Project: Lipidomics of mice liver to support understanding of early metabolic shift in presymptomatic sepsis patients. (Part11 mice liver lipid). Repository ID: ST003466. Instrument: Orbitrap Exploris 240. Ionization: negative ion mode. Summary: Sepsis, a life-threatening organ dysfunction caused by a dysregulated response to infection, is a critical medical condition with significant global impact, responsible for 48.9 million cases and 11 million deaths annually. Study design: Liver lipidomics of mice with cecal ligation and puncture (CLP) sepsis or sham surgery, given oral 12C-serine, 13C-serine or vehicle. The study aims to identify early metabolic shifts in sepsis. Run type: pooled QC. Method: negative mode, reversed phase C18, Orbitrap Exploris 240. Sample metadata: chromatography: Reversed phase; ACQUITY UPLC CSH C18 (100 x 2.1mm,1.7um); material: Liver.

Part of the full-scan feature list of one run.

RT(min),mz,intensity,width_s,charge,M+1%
9.74,904.519,2.1e5,14,1,84
9.74,952.513,2.1e5,13,-,-
9.74,491.359,1.7e5,14,-,-
9.75,920.496,1.1e6,13,1,51
9.75,832.598,5.1e5,16,1,22
9.75,912.549,2.5e5,17,-,-
9.75,999.074,2.3e5,11,1,53
9.75,848.498,2.2e5,14,1,58
9.75,653.089,2.0e5,8,-,-
9.76,844.563,7.7e5,15,-,-
9.76,1052.535,5.4e5,17,-,-
9.76,926.514,4.7e5,15,1,53
9.76,897.152,3.3e5,23,-,-
9.76,991.569,2.7e5,17,1,37
9.76,938.553,2.4e5,17,1,79
9.77,988.484,4.2e5,16,-,-
9.78,874.500,2.0e5,14,1,80
9.78,994.073,1.9e5,9,-,-
9.78,941.206,1.7e5,16,1,93
9.78,1050.455,1.6e5,15,-,-
9.79,1057.044,2.0e5,12,-,-
9.79,713.055,1.8e5,7,1,53
9.81,1056.472,2.0e5,17,1,50
9.81,1114.507,2.0e5,17,1,57
9.81,974.523,1.7e5,18,-,-
9.82,992.073,3.1e5,7,1,84
9.84,948.594,1.9e5,10,1,61
9.85,963.119,1.4e6,8,1,86
9.85,977.152,9.1e5,8,1,83
9.85,1030.159,2.6e5,20,1,57
9.86,880.606,1.5e6,10,1,58
9.86,1037.119,8.7e5,10,1,98
9.86,816.554,7.4e5,10,1,49
9.86,1061.138,2.4e5,11,-,-
9.86,1058.041,2.2e5,11,1,55
9.87,1048.011,3.4e5,7,1,75
9.87,984.042,2.4e5,8,1,63
9.87,1046.012,2.2e5,9,1,78
9.87,1056.042,2.2e5,11,-,-
9.87,982.044,2.1e5,8,1,74
9.88,1139.154,4.8e5,10,1,104
9.88,1063.136,3.2e5,9,1,73
9.88,988.046,1.8e5,7,1,46
9.89,1088.156,3.0e5,7,1,86
9.89,1113.134,2.5e5,9,1,110
9.91,1062.138,2.5e5,11,-,-
9.91,1116.133,1.6e5,9,1,54
9.92,947.178,5.9e5,11,1,75
9.92,288.936,2.4e5,16,1,18
9.92,968.108,2.1e5,11,-,-
9.92,1187.136,1.6e5,9,-,-
9.94,440.889,2.7e5,13,-,-
9.94,310.931,1.9e5,13,-,-
9.94,207.837,1.6e5,14,-,-
9.95,304.914,7.9e5,15,-,-
9.95,219.845,3.7e5,13,-,-
9.95,221.842,2.5e5,13,-,-
9.95,205.840,1.7e5,13,-,-
9.96,242.943,4.1e5,13,-,-
9.97,372.901,2.1e5,12,-,-
9.99,341.049,4.3e5,16,-,-
9.99,1046.200,2.1e5,7,1,95
10.00,1021.185,1.2e6,10,1,68
10.00,1097.199,4.5e5,9,1,103
10.01,1019.181,8.4e5,7,1,94
10.01,346.018,4.1e5,48,-,-
10.01,1053.168,3.9e5,20,1,90
10.02,1082.118,2.3e5,7,1,87
10.02,946.187,1.7e5,7,-,-
10.04,943.185,2.5e5,8,1,82
10.05,1088.127,2.6e5,13,1,58
10.05,252.997,2.4e5,33,-,-
10.05,204.974,2.1e5,31,-,-
10.06,983.205,1.6e6,11,1,94
10.06,766.539,1.1e6,10,1,48
10.06,978.525,1.6e5,14,-,-
10.07,1034.554,2.9e5,18,-,-
10.07,1089.505,1.8e5,9,-,-
10.08,847.581,4.7e5,15,-,-
10.08,915.560,3.4e5,14,1,51
10.08,820.157,3.3e5,10,-,-
10.08,599.098,1.9e5,8,-,-
10.08,951.232,1.8e5,16,-,-
10.08,642.107,1.7e5,10,-,-
10.09,820.563,1.3e6,15,1,49
10.09,1028.536,9.6e5,18,1,58
10.09,727.108,5.2e5,10,1,63
10.09,907.207,3.4e5,9,-,-
10.09,992.566,2.5e5,14,-,-
10.09,1091.510,2.2e5,13,1,37
10.09,863.163,1.9e5,11,1,79
10.10,817.158,9.9e5,11,1,71
10.10,1012.205,9.2e5,9,-,-
10.10,967.568,4.7e5,17,-,-
10.10,808.102,2.5e5,10,1,37
10.10,889.553,2.4e5,16,1,88
10.10,1030.184,2.3e5,3,1,54
10.10,1147.095,1.9e5,9,-,-
10.11,1038.118,3.7e5,12,-,-
10.11,908.209,3.2e5,10,1,90
10.11,1036.117,3.0e5,10,-,-
10.11,641.107,2.5e5,9,-,-
10.11,940.161,2.4e5,10,1,75
10.11,1083.184,2.3e5,14,-,-
10.11,1035.562,2.3e5,15,-,-
10.11,952.234,1.9e5,15,-,-
10.11,607.328,1.9e5,34,-,-
10.11,1073.095,1.9e5,12,-,-
10.11,983.546,1.8e5,18,-,-
10.12,202.079,1.8e6,10,1,11
10.12,1011.207,8.9e5,10,-,-
10.12,882.553,6.4e5,15,1,55
10.12,822.562,5.9e5,14,1,44
10.12,1001.173,4.9e5,12,-,-
10.12,801.127,2.9e5,14,-,-
10.12,201.071,2.5e5,7,-,-
10.12,1097.527,2.5e5,18,-,-
10.12,939.160,2.3e5,10,-,-
10.12,203.074,2.2e5,6,-,-
10.12,850.110,1.9e5,9,1,76
10.12,1131.136,1.9e5,16,-,-
10.12,1100.089,1.7e5,14,-,-
10.13,921.150,7.4e5,9,1,85
10.13,807.103,6.5e5,9,-,-
10.13,1014.200,4.4e5,10,1,62
10.13,944.570,4.3e5,13,1,59
10.13,1018.511,2.1e5,18,-,-
10.13,729.108,2.1e5,10,-,-
10.13,1102.088,1.9e5,13,1,67
10.13,849.111,1.9e5,9,-,-
10.13,445.084,1.8e5,10,-,-
10.13,821.156,1.6e5,12,-,-
10.14,1079.188,6.5e5,12,1,105
10.14,203.087,5.8e5,8,-,-
10.14,1127.168,4.2e5,12,-,-
10.14,1129.168,3.3e5,12,1,63
10.14,848.584,2.9e5,14,1,31
10.14,1055.240,1.7e5,7,-,-
10.15,833.600,1.5e6,13,1,20
10.15,966.565,9.5e5,17,-,-
10.15,1003.170,5.6e5,12,1,60
10.15,899.151,4.5e5,9,1,38
10.15,1002.173,3.9e5,12,-,-
10.15,1039.118,2.7e5,11,-,-
10.15,1030.541,2.2e5,17,-,-
10.17,1013.201,7.0e5,10,-,-
10.17,914.553,4.3e5,14,-,-
10.17,1037.118,3.8e5,12,-,-
10.17,950.525,3.5e5,16,1,59
10.17,1074.093,1.9e5,19,-,-
10.17,1133.133,1.6e5,16,1,96
10.18,1007.164,1.2e6,14,1,82
10.18,888.550,4.7e5,16,-,-
10.18,1090.507,3.3e5,16,-,-
10.18,1072.095,2.2e5,18,-,-
10.19,1128.169,3.8e5,13,-,-
10.19,1096.524,3.3e5,19,-,-
10.19,802.127,2.3e5,12,-,-
10.19,982.540,2.3e5,17,-,-
10.19,956.536,2.1e5,18,-,-
10.19,964.569,2.0e5,13,1,64
10.20,1158.494,2.4e5,18,1,57
10.20,1132.135,2.1e5,14,-,-
10.21,953.122,1.5e6,12,1,91
10.22,716.523,1.5e6,14,1,47
10.22,784.511,1.6e5,11,1,45
10.23,856.606,1.3e6,14,-,-
10.23,937.111,4.8e5,11,-,-
10.23,858.613,2.5e5,14,-,-
10.23,939.108,2.4e5,13,-,-
10.24,935.112,6.0e5,10,-,-
10.24,924.594,1.9e5,11,1,48
10.25,1139.154,6.6e5,8,1,94
10.26,857.610,6.7e5,14,-,-
10.26,1063.137,5.0e5,9,1,71
10.27,936.112,5.6e5,12,-,-
10.27,1061.138,4.3e5,9,1,90
10.27,1187.135,4.1e5,7,1,104
10.29,304.914,7.9e5,14,1,7
10.29,1089.160,3.3e5,7,1,108
10.29,1113.135,2.3e5,9,-,-
10.31,219.845,2.6e5,8,-,-
10.31,288.936,2.5e5,10,-,-
10.31,221.842,1.8e5,8,-,-
10.32,917.186,1.6e6,5,1,75
10.32,938.110,4.5e5,11,-,-
10.32,242.943,4.1e5,12,-,-
10.32,372.901,2.2e5,10,-,-
10.33,977.164,5.6e5,5,1,81
10.33,1006.121,4.5e5,4,-,-
10.33,998.082,4.0e5,7,1,44
10.33,926.081,3.4e5,4,1,80
10.33,1024.198,2.7e5,11,-,-
10.33,988.045,1.7e5,4,-,-
10.33,934.108,1.6e5,2,-,-
10.34,903.152,4.4e5,6,-,-
10.34,904.153,4.1e5,5,1,90
10.34,943.184,3.5e5,7,-,-
10.34,440.889,2.7e5,10,-,-
10.34,310.931,1.9e5,12,-,-
10.35,944.185,3.5e5,6,-,-
10.36,1118.137,1.2e6,7,-,-
10.36,945.182,4.5e5,8,1,56
10.36,996.081,3.4e5,9,-,-
10.36,971.204,2.1e5,8,1,86
10.36,1144.082,1.7e5,3,-,-
10.38,1100.460,1.9e5,4,-,-
10.38,1163.203,1.6e5,4,-,-
10.39,966.490,3.0e5,7,-,-
10.39,1141.230,2.1e5,9,-,-
10.39,907.151,1.8e5,7,-,-
10.40,1089.124,8.1e5,8,1,61
10.40,903.517,5.9e5,16,1,28
10.40,995.078,3.1e5,6,-,-
10.40,954.460,3.0e5,11,-,-
10.40,1094.441,3.0e5,18,1,56
10.40,671.099,2.1e5,10,-,-
10.40,1071.221,1.7e5,5,-,-
10.40,1013.089,1.6e5,5,-,-
10.42,461.116,1.5e6,8,1,40
10.42,1126.170,1.2e6,7,1,64
10.42,507.121,7.3e5,10,1,49
10.42,789.144,6.1e5,10,1,76
10.42,889.197,5.7e5,10,1,79
10.42,1148.198,5.0e5,20,-,-
10.42,1080.175,4.2e5,7,-,-
10.42,970.190,4.0e5,5,-,-
10.42,1079.177,3.8e5,23,-,-
10.42,1033.473,2.4e5,5,-,-
10.42,421.226,2.1e5,4,-,-
10.42,887.488,2.0e5,5,-,-
10.42,1145.086,1.9e5,5,-,-
10.42,953.470,1.9e5,4,-,-
10.43,727.107,1.7e6,9,1,58
10.43,881.522,4.3e5,13,-,-
10.43,970.500,2.9e5,19,-,-
10.43,1164.121,2.8e5,7,-,-
10.43,672.100,1.6e5,10,-,-
10.44,1034.246,3.8e5,10,-,-
10.44,1167.120,3.3e5,22,-,-
10.44,1043.178,2.8e5,8,-,-
10.44,1017.295,2.5e5,7,-,-
10.44,914.472,2.1e5,8,-,-
10.44,256.810,1.9e5,4,-,-
10.45,1027.365,7.4e5,10,-,-
10.45,225.032,5.5e5,7,-,-
10.45,980.457,2.9e5,10,-,-
10.46,1048.237,4.9e5,10,-,-
10.46,463.114,3.4e5,10,-,-
10.46,892.607,3.2e5,7,-,-
10.46,1152.131,2.5e5,6,-,-
10.46,256.310,2.2e5,10,-,-
10.47,203.087,1.0e6,14,-,-
10.47,1027.142,9.6e5,8,1,68
10.47,1026.109,8.6e5,8,1,87
10.47,299.044,8.3e5,10,-,-
10.47,201.071,6.0e5,8,-,-
10.47,804.197,5.4e5,6,1,64
10.47,1137.247,4.5e5,16,-,-
10.47,1139.237,4.5e5,20,-,-
10.47,1059.230,4.2e5,11,1,95
10.47,1086.249,2.9e5,12,-,-
10.47,227.496,2.8e5,12,-,-
10.47,256.817,2.7e5,11,-,-
10.47,1045.173,2.7e5,10,-,-
10.47,837.535,2.6e5,13,-,-
10.47,1131.125,2.1e5,7,-,-
10.47,359.083,1.9e5,6,-,-
10.48,964.484,1.3e6,16,-,-
10.48,298.047,1.2e6,11,-,-
10.48,803.196,5.3e5,10,-,-
10.48,1050.251,4.7e5,14,-,-
10.48,1027.438,4.4e5,12,-,-
10.48,226.025,3.4e5,10,-,-
10.48,315.058,2.9e5,7,-,-
10.48,256.317,2.7e5,10,-,-
10.48,256.560,2.4e5,9,-,-
10.48,1044.181,2.1e5,12,-,-
10.49,865.509,4.0e5,14,-,-
10.49,729.177,3.7e5,11,-,-
10.49,730.178,2.9e5,5,-,-
10.49,951.234,2.3e5,5,-,-
10.50,836.532,8.7e5,15,-,-
10.50,316.075,8.6e5,10,-,-
10.50,850.500,5.3e5,14,-,-
10.50,203.074,4.5e5,12,-,-
10.50,829.535,2.8e5,12,-,-
10.50,1121.135,2.5e5,9,-,-
10.50,1063.167,2.1e5,8,-,-
10.51,824.497,6.1e5,17,1,46
10.51,256.568,3.2e5,10,-,-
10.51,317.072,2.9e5,8,-,-
10.51,900.518,2.5e5,9,-,-
10.52,1124.171,1.6e6,19,-,-
10.52,864.506,8.1e5,14,-,-
10.52,1025.364,8.0e5,8,1,98
10.52,1026.442,6.1e5,13,-,-
10.52,1175.155,2.9e5,16,1,92
10.53,902.513,1.3e6,16,-,-
10.53,1047.239,8.6e5,14,-,-
10.53,965.488,8.3e5,16,-,-
10.53,880.520,5.0e5,14,-,-
10.53,851.510,4.7e5,16,1,38
10.53,952.145,4.3e5,11,-,-
10.53,951.142,3.7e5,13,-,-
10.53,801.126,2.4e5,8,-,-
10.53,593.122,2.0e5,12,-,-
10.53,1154.133,1.9e5,5,-,-
10.53,832.597,1.7e5,10,-,-
10.55,1051.249,1.8e6,14,-,-
10.55,742.539,1.2e6,14,1,43
10.55,1032.470,5.1e5,17,1,49
10.55,203.082,4.6e5,12,-,-
10.55,886.482,4.6e5,16,-,-
10.55,928.514,3.0e5,17,-,-
10.55,826.496,2.7e5,16,-,-
10.55,731.175,2.4e5,5,-,-
10.55,1038.229,2.4e5,12,-,-
10.55,904.520,2.3e5,8,-,-
10.55,981.466,2.2e5,8,-,-
10.55,1028.436,2.0e5,3,-,-
10.55,1109.182,1.8e5,12,-,-
10.56,598.099,5.3e5,8,1,43
10.56,1141.229,3.2e5,7,-,-
10.56,918.487,2.2e5,18,-,-
10.56,948.456,1.8e5,5,-,-
10.56,1006.245,1.6e5,5,-,-
10.57,1138.245,3.9e5,18,-,-
10.57,1174.151,2.8e5,17,-,-
10.57,892.177,2.3e5,7,-,-
10.57,1162.429,2.1e5,7,1,57
10.58,1125.172,1.4e6,19,-,-
10.58,641.107,7.8e5,8,1,67
10.58,1164.123,3.5e5,9,-,-
10.58,966.491,2.4e5,7,-,-
10.58,948.507,2.0e5,7,-,-
10.59,1027.168,1.3e6,6,1,78
10.59,1166.121,4.4e5,11,-,-
10.59,1140.233,3.3e5,22,-,-
10.59,1168.120,2.3e5,9,-,-
10.59,1177.172,2.1e5,11,1,74
10.59,1064.167,1.9e5,3,-,-
10.60,1119.137,6.2e5,13,1,58
10.60,861.544,1.8e5,9,-,-
10.61,1145.198,6.1e5,10,1,106
10.61,1069.218,3.8e5,10,1,75
10.61,1080.184,3.2e5,12,-,-
10.61,891.177,2.7e5,7,-,-
10.61,1068.220,2.2e5,12,-,-
10.62,1165.123,3.3e5,22,-,-
10.62,943.185,3.0e5,8,1,74
10.62,1149.196,2.8e5,7,1,59
10.62,922.513,2.1e5,8,-,-
10.62,1100.458,1.7e5,9,-,-
10.63,1104.111,1.3e6,30,1,101
10.63,878.134,4.8e5,10,1,80
10.63,860.541,2.9e5,10,-,-
10.63,1082.181,1.9e5,12,1,92
10.63,971.194,1.6e5,11,1,64
10.64,1067.219,2.1e5,13,-,-
10.64,1163.204,1.7e5,10,-,-
10.65,1011.201,9.2e5,10,1,93
10.65,1141.219,1.8e5,9,-,-
10.67,875.145,8.9e5,10,1,81
10.67,1004.168,1.8e5,9,-,-
10.68,803.105,7.0e5,11,1,80
10.69,584.526,3.0e5,10,1,44
10.69,1005.164,2.0e5,10,-,-
10.69,1144.082,1.6e5,14,-,-
10.70,1128.175,4.7e5,22,1,77
10.70,1003.168,2.7e5,9,-,-
10.70,1142.083,1.8e5,14,-,-
10.71,1001.171,2.0e5,9,1,94
10.72,1138.067,1.7e5,8,1,75
10.73,1146.091,1.7e5,12,1,75
10.76,288.936,3.4e5,153,-,-
10.85,705.512,2.7e5,11,1,52
10.86,977.152,3.4e5,11,1,95
10.87,881.610,1.8e5,13,-,-
10.89,743.139,1.2e6,10,1,69
10.89,891.176,5.0e5,9,1,78
10.89,777.473,4.1e5,11,1,44
10.89,801.126,3.7e5,9,1,80
10.91,745.548,4.4e5,11,-,-
10.91,776.341,3.8e5,10,1,36
10.91,786.370,2.2e5,9,1,46
10.91,826.500,1.7e5,11,-,-
10.92,299.002,5.1e5,32,-,-
10.92,800.497,2.8e5,13,1,42
10.92,862.486,1.7e5,11,1,51
10.93,810.526,1.5e6,12,1,52
10.93,953.122,1.1e6,11,1,92
10.93,872.497,8.8e5,12,1,51
10.93,1131.133,6.0e5,9,1,101
10.93,878.513,4.7e5,12,1,60
10.93,880.606,3.5e5,13,-,-
10.93,1008.471,2.6e5,13,1,48
10.93,1199.120,2.1e5,11,1,96
10.93,936.112,1.9e5,23,1,86
10.94,940.484,5.4e5,13,1,53
